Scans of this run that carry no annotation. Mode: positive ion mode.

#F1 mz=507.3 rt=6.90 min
mz_array = [507.3,507.2,432.8,409.9,400.8,397.0,386.8,376.8,155.1,135.1];
intensity_array = [100,11,9,8,8,10,8,8,19,9];

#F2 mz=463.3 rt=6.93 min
mz_array = [463.3,408.1,372.9,352.9,336.2,312.3,294.3,278.9,237.1,155.0];
intensity_array = [100,22,18,18,19,32,62,18,19,24];

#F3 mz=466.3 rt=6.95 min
mz_array = [393.3,392.3,352.9,313.3,312.3,295.3,294.3,155.0,142.0,99.0];
intensity_array = [7,12,5,13,31,25,100,10,8,5];

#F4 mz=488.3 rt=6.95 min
mz_array = [446.3,445.3,427.3,366.3,365.3,360.6,308.9,195.0,177.0,121.0];
intensity_array = [21,85,10,12,14,10,10,24,100,9];

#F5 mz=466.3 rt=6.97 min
mz_array = [466.3,448.3,392.3,313.3,312.3,296.3,295.3,294.3,155.0,142.0];
intensity_array = [8,6,10,5,35,4,42,100,13,4];

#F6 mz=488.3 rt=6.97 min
mz_array = [446.3,445.3,392.8,364.8,303.8,294.3,211.0,178.0,177.0,121.0];
intensity_array = [22,87,12,12,11,11,14,12,100,12];

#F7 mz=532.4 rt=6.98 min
mz_array = [529.2,484.8,476.3,473.3,430.3,387.1,386.5,331.2,262.9,104.1];
intensity_array = [15,16,17,100,17,19,15,17,19,32];

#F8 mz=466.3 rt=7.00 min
mz_array = [466.3,392.3,381.2,345.1,312.3,295.3,294.3,248.6,200.2,194.9];
intensity_array = [14,14,8,9,18,16,100,8,9,13];

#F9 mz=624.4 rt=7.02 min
mz_array = [569.3,542.3,540.0,510.8,368.9,294.9,239.1,238.1,185.1,184.1];
intensity_array = [15,14,14,15,17,15,23,14,22,100];

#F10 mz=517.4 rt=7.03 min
mz_array = [517.4,515.3,406.2,402.8,342.9,320.1,293.4,249.2,173.1,133.1];
intensity_array = [100,16,15,15,16,15,21,19,16,18];

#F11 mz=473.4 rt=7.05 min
mz_array = [473.3,397.0,392.9,392.7,388.4,343.0,331.0,257.1,199.1,135.1];
intensity_array = [100,10,9,9,12,8,9,8,10,9];

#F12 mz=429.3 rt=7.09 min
mz_array = [429.3,409.1,369.2,357.9,329.2,320.2,283.4,223.1,184.1,136.9];
intensity_array = [100,13,10,12,10,10,11,12,12,14];

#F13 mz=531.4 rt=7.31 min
mz_array = [531.4,481.3,445.3,442.9,424.3,401.2,368.9,320.9,292.2,256.9];
intensity_array = [100,15,9,11,11,11,10,9,12,12];

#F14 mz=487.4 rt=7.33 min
mz_array = [487.4,369.4,368.9,368.2,320.9,302.9,258.9,240.9,218.9,186.1];
intensity_array = [100,8,11,8,9,8,9,12,8,12];

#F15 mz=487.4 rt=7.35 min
mz_array = [487.4,461.2,446.3,400.9,368.2,367.2,350.9,296.2,282.9,220.9];
intensity_array = [100,14,12,14,13,25,12,11,11,12];

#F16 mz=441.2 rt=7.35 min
mz_array = [433.2,341.2,338.2,276.1,249.0,238.9,222.9,191.1,174.6,125.0];
intensity_array = [79,88,83,100,83,72,83,74,74,83];

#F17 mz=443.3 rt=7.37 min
mz_array = [443.3,434.9,401.2,396.8,376.8,360.8,298.1,251.1,188.9,123.1];
intensity_array = [100,16,11,15,14,13,10,13,12,14];

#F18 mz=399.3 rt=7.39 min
mz_array = [399.5,399.3,368.9,338.3,335.4,301.2,237.0,220.2,166.5,165.5];
intensity_array = [14,100,16,14,16,14,14,14,18,15];

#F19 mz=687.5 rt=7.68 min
mz_array = [687.4,524.8,413.3,394.9,357.2,356.2,355.2,354.2,245.1,184.1];
intensity_array = [16,12,15,12,13,18,100,12,14,14];

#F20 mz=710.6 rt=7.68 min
mz_array = [589.8,572.8,550.8,546.9,432.9,378.3,356.2,355.2,159.0,135.1];
intensity_array = [18,15,17,16,18,27,25,100,24,16];

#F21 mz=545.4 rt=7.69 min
mz_array = [545.4,545.3,440.8,396.9,387.6,362.9,349.0,347.2,240.9,236.9];
intensity_array = [100,13,12,11,13,11,11,12,11,12];

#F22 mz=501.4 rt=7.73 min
mz_array = [501.4,485.4,393.9,387.9,357.9,249.2,248.9,220.9,206.9,172.1];
intensity_array = [100,12,12,11,12,15,12,12,13,11];

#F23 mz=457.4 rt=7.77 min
mz_array = [457.3,437.3,417.3,370.9,297.8,295.2,260.1,258.0,232.9,211.1];
intensity_array = [100,13,12,17,14,12,12,15,15,13];

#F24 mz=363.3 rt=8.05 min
mz_array = [363.3,289.3,218.9,193.2,179.1,135.1,134.1,123.1,122.1,121.1];
intensity_array = [10,12,10,10,100,20,12,31,10,17];

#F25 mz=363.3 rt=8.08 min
mz_array = [307.2,179.1,137.1,135.1,124.1,123.1,123.1,109.1,109.1,107.1];
intensity_array = [22,77,24,17,18,25,100,17,29,30];

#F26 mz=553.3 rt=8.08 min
mz_array = [553.3,546.1,456.9,419.2,350.8,254.2,236.9,173.1,157.1,144.1];
intensity_array = [100,9,8,9,8,8,8,9,11,7];

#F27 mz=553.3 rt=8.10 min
mz_array = [553.3,551.6,457.8,450.9,420.8,403.3,396.9,300.9,262.9,235.1];
intensity_array = [100,30,19,17,18,17,17,19,17,20];

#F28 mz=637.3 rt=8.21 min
mz_array = [637.3,590.9,583.2,582.3,581.2,526.2,525.2,253.1,189.2,149.1];
intensity_array = [42,16,18,39,100,22,26,17,16,19];

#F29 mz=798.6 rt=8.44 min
mz_array = [780.5,728.9,625.1,619.7,465.4,441.3,227.0,184.1,134.0,104.1];
intensity_array = [21,12,11,11,13,12,21,100,12,12];

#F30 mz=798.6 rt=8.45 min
mz_array = [798.6,798.5,780.6,640.8,588.8,366.1,187.1,186.1,184.1,97.2];
intensity_array = [15,14,18,11,10,9,10,12,100,9];

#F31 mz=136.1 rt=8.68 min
mz_array = [136.1,134.1,122.1,121.1,120.1,107.1,106.1,96.1,94.1,92.1];
intensity_array = [36,37,13,100,38,18,45,15,14,13];

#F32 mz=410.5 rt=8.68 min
mz_array = [410.5,376.3,273.1,248.9,243.3,234.1,186.2,159.0,139.0,105.1];
intensity_array = [100,9,13,10,10,10,11,12,9,11];

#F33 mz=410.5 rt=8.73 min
mz_array = [410.5,317.2,242.3,226.9,214.2,195.1,158.2,156.0,141.0,121.0];
intensity_array = [100,6,8,8,8,10,10,7,9,8];

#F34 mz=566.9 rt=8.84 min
mz_array = [500.8,467.2,381.2,313.1,304.9,236.9,227.0,226.9,191.1,159.0];
intensity_array = [17,19,20,18,17,19,100,18,16,37];

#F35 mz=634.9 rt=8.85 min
mz_array = [632.4,431.2,384.9,305.2,265.2,237.1,235.9,227.0,159.0,125.0];
intensity_array = [11,11,11,10,12,12,12,100,33,14];

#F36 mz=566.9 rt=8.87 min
mz_array = [532.4,392.9,362.9,349.3,324.9,227.0,210.6,159.0,120.0,104.1];
intensity_array = [22,17,19,16,20,100,20,20,18,17];

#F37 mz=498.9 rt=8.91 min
mz_array = [497.4,455.3,364.9,285.0,239.0,227.0,175.0,173.1,159.0,134.7];
intensity_array = [22,17,18,23,23,100,19,17,40,19];

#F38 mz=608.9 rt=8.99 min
mz_array = [609.2,377.3,318.9,312.1,271.0,267.0,239.2,227.0,209.1,201.0];
intensity_array = [13,14,19,13,14,15,12,29,12,100];

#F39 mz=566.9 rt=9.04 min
mz_array = [565.3,563.8,450.8,362.9,294.9,287.1,228.0,227.0,225.1,159.0];
intensity_array = [13,14,12,47,21,16,12,100,12,13];

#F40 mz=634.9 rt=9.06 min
mz_array = [635.1,633.2,633.1,530.7,516.1,362.9,357.2,227.0,159.0,153.1];
intensity_array = [15,20,13,13,12,11,11,100,31,13];

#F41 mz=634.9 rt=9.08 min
mz_array = [633.2,615.3,364.9,360.9,263.1,245.0,227.0,201.0,160.0,159.0];
intensity_array = [17,16,19,19,23,25,100,20,22,30];

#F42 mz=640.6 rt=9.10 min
mz_array = [640.6,395.9,356.3,298.2,297.2,283.3,249.2,227.0,195.2,178.2];
intensity_array = [100,17,29,17,38,16,18,16,16,23];

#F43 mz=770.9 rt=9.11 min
mz_array = [704.5,703.5,430.9,362.9,294.9,273.1,237.1,227.0,184.1,159.0];
intensity_array = [23,25,25,49,23,17,20,100,17,21];

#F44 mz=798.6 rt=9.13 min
mz_array = [591.5,429.9,404.9,340.1,308.9,242.9,201.0,185.1,184.1,159.0];
intensity_array = [17,12,12,12,16,17,13,17,100,33];

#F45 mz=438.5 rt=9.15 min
mz_array = [438.6,438.5,438.4,438.2,436.5,416.0,412.8,322.9,221.2,214.3];
intensity_array = [6,100,7,5,5,7,5,6,6,6];

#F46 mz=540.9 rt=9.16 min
mz_array = [380.2,322.9,255.1,252.3,249.9,201.0,165.1,140.1,130.0,123.0];
intensity_array = [22,19,23,21,19,100,21,20,25,19];

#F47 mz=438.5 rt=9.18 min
mz_array = [438.6,438.5,438.4,438.3,270.3,243.3,214.3,186.2,159.0,107.1];
intensity_array = [7,100,13,5,5,4,6,4,4,4];

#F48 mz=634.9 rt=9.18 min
mz_array = [633.1,510.8,438.5,434.9,362.9,336.9,308.9,228.9,227.0,159.0];
intensity_array = [14,12,12,13,18,14,13,12,100,25];

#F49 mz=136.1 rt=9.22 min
mz_array = [136.1,134.1,122.1,121.1,120.1,118.1,115.9,108.1,106.1,95.1];
intensity_array = [56,22,19,100,40,17,13,9,17,10];

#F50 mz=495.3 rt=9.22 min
mz_array = [495.3,472.2,412.9,408.8,309.1,273.1,227.0,220.9,171.1,159.0];
intensity_array = [100,7,8,7,7,8,16,7,10,13];

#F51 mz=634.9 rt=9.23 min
mz_array = [577.4,362.9,354.9,341.2,294.9,277.1,267.1,227.0,163.1,159.0];
intensity_array = [19,25,19,17,23,19,21,100,17,31];

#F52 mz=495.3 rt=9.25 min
mz_array = [495.6,495.3,381.3,305.2,242.9,226.9,221.1,220.9,162.9,159.0];
intensity_array = [9,100,8,10,8,12,11,8,7,26];

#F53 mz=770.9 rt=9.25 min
mz_array = [498.9,430.9,414.3,413.3,362.9,294.9,277.0,227.0,184.1,159.0];
intensity_array = [16,19,22,100,47,24,19,66,15,18];

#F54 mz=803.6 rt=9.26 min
mz_array = [745.5,690.8,586.9,464.9,415.3,414.3,413.3,227.0,227.0,184.1];
intensity_array = [18,17,16,16,16,16,100,16,24,24];

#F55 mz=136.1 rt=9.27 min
mz_array = [136.1,134.1,133.1,122.1,121.1,121.1,120.1,106.1,95.1,93.1];
intensity_array = [36,22,8,14,100,9,38,29,9,8];

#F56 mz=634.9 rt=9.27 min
mz_array = [458.9,363.9,362.9,299.0,294.9,292.9,242.1,228.0,227.0,159.0];
intensity_array = [10,10,15,12,24,11,9,12,100,40];

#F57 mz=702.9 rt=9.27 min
mz_array = [634.4,596.9,585.5,579.4,504.3,362.9,294.9,227.0,201.0,159.0];
intensity_array = [13,12,13,16,16,27,31,100,12,26];

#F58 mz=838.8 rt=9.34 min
mz_array = [744.8,658.8,500.9,498.9,448.9,430.9,362.9,336.9,294.9,227.0];
intensity_array = [19,18,19,28,18,37,100,20,23,31];

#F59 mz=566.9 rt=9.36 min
mz_array = [352.9,294.9,283.1,282.3,230.9,229.0,227.0,226.9,159.0,108.0];
intensity_array = [12,19,15,14,14,15,100,16,38,13];

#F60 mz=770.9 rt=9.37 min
mz_array = [521.8,447.9,430.9,413.3,379.3,377.3,365.9,362.9,294.9,227.0];
intensity_array = [16,19,25,20,17,20,16,82,19,100];

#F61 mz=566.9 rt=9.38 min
mz_array = [466.2,388.9,330.9,272.3,227.0,227.0,162.0,159.0,149.1,141.0];
intensity_array = [9,8,9,11,9,100,8,48,9,8];

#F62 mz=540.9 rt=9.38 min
mz_array = [336.9,335.9,297.1,266.0,237.1,203.0,201.0,193.1,159.0,135.0];
intensity_array = [13,14,13,16,14,13,100,14,22,19];

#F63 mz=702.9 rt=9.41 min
mz_array = [700.4,649.6,582.9,541.3,377.2,362.9,301.2,294.9,227.0,142.8];
intensity_array = [13,13,14,13,13,37,15,17,100,15];

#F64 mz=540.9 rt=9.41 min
mz_array = [420.9,289.9,279.1,252.9,226.9,202.0,201.0,159.0,135.0,130.0];
intensity_array = [15,15,14,14,14,26,100,15,29,18];

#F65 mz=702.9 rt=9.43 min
mz_array = [599.5,527.8,515.9,364.9,362.9,304.9,294.9,254.9,227.0,159.0];
intensity_array = [8,8,8,8,24,8,9,8,100,13];

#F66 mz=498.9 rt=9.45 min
mz_array = [411.3,294.9,276.9,243.9,228.0,227.0,223.1,163.9,160.0,159.0];
intensity_array = [16,17,17,15,14,100,17,14,16,89];

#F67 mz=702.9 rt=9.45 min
mz_array = [547.4,499.9,464.4,365.2,364.0,363.9,362.9,240.0,227.0,91.0];
intensity_array = [9,9,10,8,9,10,24,9,100,10];

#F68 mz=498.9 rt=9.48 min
mz_array = [497.3,429.4,322.9,311.2,228.0,227.0,175.0,164.9,159.0,154.3];
intensity_array = [13,15,15,13,14,67,13,13,100,15];

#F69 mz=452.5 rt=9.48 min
mz_array = [452.5,384.1,348.2,278.1,277.1,251.1,228.3,226.9,201.0,183.1];
intensity_array = [100,23,20,15,16,19,18,15,20,23];

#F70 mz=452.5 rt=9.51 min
mz_array = [452.5,450.2,320.9,301.1,255.1,237.1,204.9,182.1,162.9,143.0];
intensity_array = [100,12,11,10,13,10,13,12,11,12];

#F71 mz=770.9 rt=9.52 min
mz_array = [570.9,566.9,430.9,409.3,362.9,335.1,294.9,227.0,184.1,159.0];
intensity_array = [25,18,20,22,85,18,25,100,22,18];

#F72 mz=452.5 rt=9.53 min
mz_array = [452.5,452.2,450.3,383.1,371.2,357.2,323.1,242.3,163.0,102.1];
intensity_array = [100,14,13,12,11,12,11,19,21,12];

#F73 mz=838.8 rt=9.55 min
mz_array = [667.8,641.4,566.9,431.9,430.9,362.9,336.9,294.9,263.1,227.0];
intensity_array = [17,19,24,18,59,97,16,21,18,100];

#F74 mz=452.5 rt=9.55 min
mz_array = [452.8,452.5,413.3,385.2,340.0,315.2,298.1,268.9,242.3,130.1];
intensity_array = [9,100,7,7,8,7,10,11,7,6];

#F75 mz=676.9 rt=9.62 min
mz_array = [673.5,535.3,472.9,405.9,404.9,336.9,271.0,268.9,226.9,201.0];
intensity_array = [22,20,44,31,81,100,35,27,58,37];

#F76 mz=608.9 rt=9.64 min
mz_array = [606.9,568.3,540.9,448.9,336.9,271.0,255.2,227.0,201.0,135.0];
intensity_array = [9,8,8,8,30,9,8,14,100,14];

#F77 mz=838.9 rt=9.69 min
mz_array = [498.9,431.9,430.9,364.9,362.9,359.3,294.9,227.0,159.0,134.0];
intensity_array = [21,15,100,15,43,16,20,53,38,15];

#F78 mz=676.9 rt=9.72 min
mz_array = [540.9,474.9,472.9,466.5,405.9,404.9,336.9,259.8,227.0,201.0];
intensity_array = [18,24,60,25,21,100,88,18,45,58];

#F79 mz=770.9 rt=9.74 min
mz_array = [768.3,585.4,498.9,432.9,430.9,413.3,362.9,227.0,201.0,184.1];
intensity_array = [14,14,14,13,35,14,50,100,13,19];

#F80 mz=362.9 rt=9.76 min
mz_array = [363.2,249.1,235.1,232.1,230.1,227.0,161.1,159.0,103.0,91.0];
intensity_array = [56,26,42,26,28,33,36,100,42,87];

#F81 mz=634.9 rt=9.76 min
mz_array = [571.8,430.9,405.2,294.9,271.0,228.0,227.0,159.0,159.0,130.0];
intensity_array = [8,11,9,8,9,10,100,10,24,8];

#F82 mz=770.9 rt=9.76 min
mz_array = [570.3,504.9,430.9,413.3,363.9,362.9,342.9,294.9,227.9,227.0];
intensity_array = [18,15,26,37,14,63,14,41,13,100];

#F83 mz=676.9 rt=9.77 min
mz_array = [468.6,404.9,336.9,334.0,294.9,268.9,227.0,202.0,201.0,91.0];
intensity_array = [12,16,39,12,15,20,35,12,100,13];

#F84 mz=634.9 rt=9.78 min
mz_array = [635.2,390.9,362.9,336.9,295.9,246.2,227.0,227.0,159.0,129.1];
intensity_array = [7,9,24,7,7,7,7,100,11,8];

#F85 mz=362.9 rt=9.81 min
mz_array = [361.4,306.2,234.0,231.1,227.0,179.1,164.1,161.0,159.0,91.0];
intensity_array = [26,26,24,23,50,28,30,25,100,57];

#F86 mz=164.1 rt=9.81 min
mz_array = [164.1,149.1,148.1,146.1,136.1,135.1,134.1,132.1,132.1,120.1];
intensity_array = [29,22,30,13,21,100,84,12,10,27];

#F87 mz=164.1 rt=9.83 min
mz_array = [164.1,150.1,148.1,136.1,135.1,134.1,132.1,122.1,120.1,105.1];
intensity_array = [33,10,10,15,100,66,11,12,11,12];

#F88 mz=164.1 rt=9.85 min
mz_array = [164.1,149.1,136.1,135.1,134.1,133.3,121.1,120.1,107.1,103.1];
intensity_array = [33,22,23,100,47,18,24,31,12,16];

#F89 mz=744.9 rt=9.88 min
mz_array = [514.9,404.9,362.3,337.9,336.9,268.9,266.0,227.0,201.0,159.0];
intensity_array = [19,35,18,24,100,17,25,19,37,24];

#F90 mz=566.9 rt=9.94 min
mz_array = [564.6,362.9,298.9,255.2,228.0,227.0,208.0,174.9,159.0,141.0];
intensity_array = [6,11,8,6,11,100,6,6,39,5];

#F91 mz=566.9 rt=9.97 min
mz_array = [362.9,327.3,294.9,271.1,250.9,229.0,227.0,226.9,207.1,159.0];
intensity_array = [6,6,7,6,6,10,100,6,6,40];

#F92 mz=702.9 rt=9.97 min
mz_array = [700.3,512.8,363.9,362.9,296.9,294.9,240.0,228.0,227.0,159.0];
intensity_array = [7,7,10,26,9,16,8,13,100,10];

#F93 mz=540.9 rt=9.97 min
mz_array = [243.9,238.9,230.9,228.0,226.9,202.0,201.0,159.0,136.0,133.0];
intensity_array = [7,8,10,8,8,11,100,14,8,9];

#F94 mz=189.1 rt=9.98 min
mz_array = [174.1,174.1,161.1,159.1,149.1,135.1,134.1,128.1,120.0,119.0];
intensity_array = [18,16,18,17,100,22,74,20,17,14];

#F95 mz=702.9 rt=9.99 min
mz_array = [527.3,466.5,430.9,363.9,362.9,294.9,230.9,227.0,159.0,108.0];
intensity_array = [6,10,15,7,28,15,7,100,8,6];

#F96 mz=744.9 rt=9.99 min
mz_array = [678.9,472.9,405.9,343.9,336.9,295.0,227.0,222.0,201.0,159.0];
intensity_array = [18,22,15,19,91,15,55,16,100,20];

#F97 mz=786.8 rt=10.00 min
mz_array = [602.8,573.8,514.9,447.9,381.0,378.9,314.0,243.9,227.0,159.0];
intensity_array = [24,25,33,22,22,21,19,34,100,25];

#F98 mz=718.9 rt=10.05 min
mz_array = [580.8,489.9,466.9,362.9,361.7,311.9,289.2,243.9,242.9,227.0];
intensity_array = [21,20,23,31,19,24,23,28,37,100];

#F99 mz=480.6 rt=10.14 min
mz_array = [480.6,480.6,354.2,310.3,242.3,228.3,227.0,184.9,159.0,141.0];
intensity_array = [20,100,11,14,11,11,11,12,22,14];

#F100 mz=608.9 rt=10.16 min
mz_array = [596.8,406.9,404.9,379.9,336.9,271.0,267.0,249.2,226.9,201.0];
intensity_array = [19,21,28,20,100,20,17,19,34,73];

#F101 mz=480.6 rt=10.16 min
mz_array = [480.5,477.3,433.3,414.3,367.2,343.2,242.3,217.0,209.1,159.0];
intensity_array = [100,9,10,8,10,10,9,9,8,8];

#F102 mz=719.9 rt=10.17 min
mz_array = [540.8,446.9,430.9,379.9,378.9,310.9,243.9,227.0,201.0,179.2];
intensity_array = [19,33,19,22,40,27,19,100,34,22];

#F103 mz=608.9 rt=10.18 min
mz_array = [576.4,472.9,404.9,362.9,336.9,294.9,268.9,227.0,209.0,201.0];
intensity_array = [15,24,40,16,100,13,13,41,13,89];

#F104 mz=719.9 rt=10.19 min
mz_array = [676.9,582.9,499.9,472.9,447.9,404.9,307.9,294.9,266.0,227.0];
intensity_array = [14,18,17,14,19,15,13,15,14,100];

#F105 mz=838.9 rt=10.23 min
mz_array = [568.9,566.9,498.9,430.9,363.9,362.9,294.9,239.0,227.0,159.0];
intensity_array = [21,16,27,100,13,47,26,13,53,25];

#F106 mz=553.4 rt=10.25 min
mz_array = [553.4,551.6,550.6,495.2,313.2,312.2,226.9,221.1,193.1,160.0];
intensity_array = [17,27,49,17,100,16,42,18,18,19];

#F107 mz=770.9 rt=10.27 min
mz_array = [603.3,566.9,502.9,498.9,432.9,430.9,362.9,294.9,227.0,159.0];
intensity_array = [8,8,11,10,9,41,35,16,100,11];

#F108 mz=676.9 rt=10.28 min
mz_array = [519.9,466.5,430.9,336.9,266.0,227.0,222.0,201.0,159.0,130.0];
intensity_array = [20,34,21,98,21,36,21,100,51,29];

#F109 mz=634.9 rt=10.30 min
mz_array = [434.9,416.9,362.9,320.9,294.9,228.0,227.0,161.1,159.0,135.0];
intensity_array = [4,4,11,4,14,4,100,3,20,4];

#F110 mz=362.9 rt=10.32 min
mz_array = [363.2,361.2,346.3,233.1,232.1,230.1,226.9,193.0,159.0,91.0];
intensity_array = [33,16,12,16,14,30,23,13,100,14];

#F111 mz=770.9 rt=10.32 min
mz_array = [431.9,430.9,413.3,362.9,294.9,229.0,228.0,227.0,184.1,159.0];
intensity_array = [9,27,14,90,14,8,10,100,9,10];

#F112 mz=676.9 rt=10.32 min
mz_array = [632.9,433.1,336.9,308.9,271.0,266.0,242.0,227.0,201.0,135.0];
intensity_array = [19,24,65,20,34,21,18,52,100,32];

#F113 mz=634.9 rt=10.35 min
mz_array = [437.9,362.9,305.3,294.9,266.0,263.1,229.0,227.0,159.0,130.0];
intensity_array = [7,19,7,12,6,6,6,100,35,7];

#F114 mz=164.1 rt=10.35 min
mz_array = [164.1,149.1,148.1,136.1,135.1,134.1,122.1,121.1,120.1,117.1];
intensity_array = [21,20,16,29,89,100,13,13,19,11];

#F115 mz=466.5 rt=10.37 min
mz_array = [466.5,351.1,284.8,242.3,227.0,198.0,181.1,159.0,138.1,103.0];
intensity_array = [100,9,9,13,13,11,9,12,9,10];

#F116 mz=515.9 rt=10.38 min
mz_array = [381.2,311.9,250.6,243.9,242.9,227.0,209.1,201.0,176.0,159.0];
intensity_array = [19,23,47,42,19,100,18,18,26,21];

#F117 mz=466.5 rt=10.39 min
mz_array = [466.5,377.2,348.9,329.2,298.9,259.1,223.1,201.0,169.0,130.0];
intensity_array = [100,14,10,10,10,12,12,14,13,25];

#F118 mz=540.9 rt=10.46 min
mz_array = [538.6,413.3,370.9,272.0,271.0,226.9,216.9,201.0,174.1,135.0];
intensity_array = [10,10,11,10,10,13,11,100,10,19];

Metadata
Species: Acropora yongei
Acquired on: maXis
Extract: 70% methanol
Material: coral tissue extract
Method: C18 UPLC, positive ESI, maXis Q-TOF
Dataset: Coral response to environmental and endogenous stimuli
